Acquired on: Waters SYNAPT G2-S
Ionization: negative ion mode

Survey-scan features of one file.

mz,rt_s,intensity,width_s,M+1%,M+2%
323.168,565,8.0e2,28,-,-
379.213,565,6.1e2,12,-,-
277.208,565,5.9e2,12,-,-
621.332,566,2.8e3,88,-,-
546.281,566,2.5e3,11,36,-
418.103,566,2.1e3,17,-,-
293.212,566,9.5e2,6,-,-
289.184,566,7.7e2,23,-,-
379.107,566,6.7e2,18,-,-
303.230,566,6.6e2,10,-,-
274.885,566,5.1e2,13,-,-
737.239,566,4.7e2,9,-,-
614.335,566,4.2e2,10,-,-
707.365,566,4.2e2,10,-,-
379.155,567,2.3e3,12,25,-
451.086,567,1.6e3,12,33,-
609.423,567,1.5e3,19,-,-
611.339,567,1.2e3,14,-,-
217.854,567,9.0e2,22,-,-
897.475,567,8.4e2,8,55,-
640.195,567,5.2e2,6,-,-
575.418,567,4.5e2,7,-,-
277.689,567,4.3e2,10,-,-
194.906,568,3.2e3,35,-,-
564.328,568,2.4e3,6,41,-
431.243,568,1.9e3,7,33,-
183.012,568,1.3e3,15,-,-
411.094,568,1.1e3,14,30,-
807.222,568,8.9e2,9,-,-
741.239,568,7.4e2,15,-,-
636.252,568,6.7e2,14,-,-
788.507,568,6.6e2,11,58,-
623.342,568,6.1e2,46,-,-
176.895,568,5.8e2,24,-,-
206.898,568,5.4e2,13,-,-
508.335,568,5.4e2,12,-,-
624.349,568,4.7e2,14,-,-
624.214,568,4.6e2,6,-,-
258.085,568,4.6e2,52,-,-
261.978,568,4.5e2,10,-,-
490.264,568,4.3e2,12,-,-
518.249,569,3.3e3,4,22,-
665.290,569,2.3e3,10,37,-
697.227,569,1.5e3,11,49,-
737.219,569,1.3e3,11,50,-
277.729,569,6.4e2,11,-,-
195.906,569,6.1e2,11,-,-
750.487,569,4.6e2,4,-,-
338.248,569,4.5e2,9,-,-
987.501,569,4.5e2,11,-,-
1039.401,569,4.0e2,8,-,-
277.764,569,4.0e2,14,-,-
253.217,570,1.5e3,8,-,-
618.279,570,1.3e3,6,-,-
664.285,570,1.3e3,5,-,-
827.247,570,9.2e2,11,-,-
620.286,570,5.7e2,11,-,-
754.319,570,5.4e2,11,-,-
238.076,570,4.4e2,10,-,-
438.263,570,4.1e2,8,-,-
351.220,570,4.0e2,21,-,-
608.318,571,3.1e3,6,38,-
899.489,571,3.0e3,13,43,20
485.277,571,2.8e3,11,24,-
540.327,571,1.4e3,17,-,-
595.317,571,1.3e3,68,-,-
596.296,571,1.1e3,5,-,-
933.472,571,8.5e2,13,52,-
788.261,571,8.2e2,6,-,-
100.934,571,6.6e2,53,-,-
459.229,571,6.1e2,8,-,-
321.238,571,5.2e2,15,-,-
251.132,571,4.7e2,12,-,-
515.286,571,4.6e2,8,-,-
412.251,573,3.4e3,11,27,-
762.252,573,3.3e3,7,-,-
770.498,573,3.0e3,5,39,-
295.227,573,1.7e3,5,-,-
735.291,573,1.1e3,16,-,-
573.329,573,1.0e3,6,-,-
803.278,573,7.1e2,10,-,-
627.348,573,7.0e2,22,-,-
430.223,573,6.2e2,8,-,-
788.503,573,5.3e2,18,72,-
657.276,573,4.8e2,14,-,-
551.258,573,4.6e2,13,-,-
471.264,573,3.9e2,8,-,-
1199.642,574,8.3e2,11,-,-
623.350,574,7.6e2,14,-,-
804.474,574,6.6e2,5,-,-
481.304,574,6.1e2,7,-,-
617.355,574,5.9e2,6,-,-
477.303,574,4.8e2,16,-,-
728.238,575,1.4e3,5,-,-
689.348,575,1.1e3,13,-,-
335.189,575,1.0e3,13,-,-
568.303,575,8.6e2,7,-,-
697.248,575,5.9e2,14,-,-
600.405,575,4.6e2,6,-,-
1047.543,576,3.5e3,3,-,-
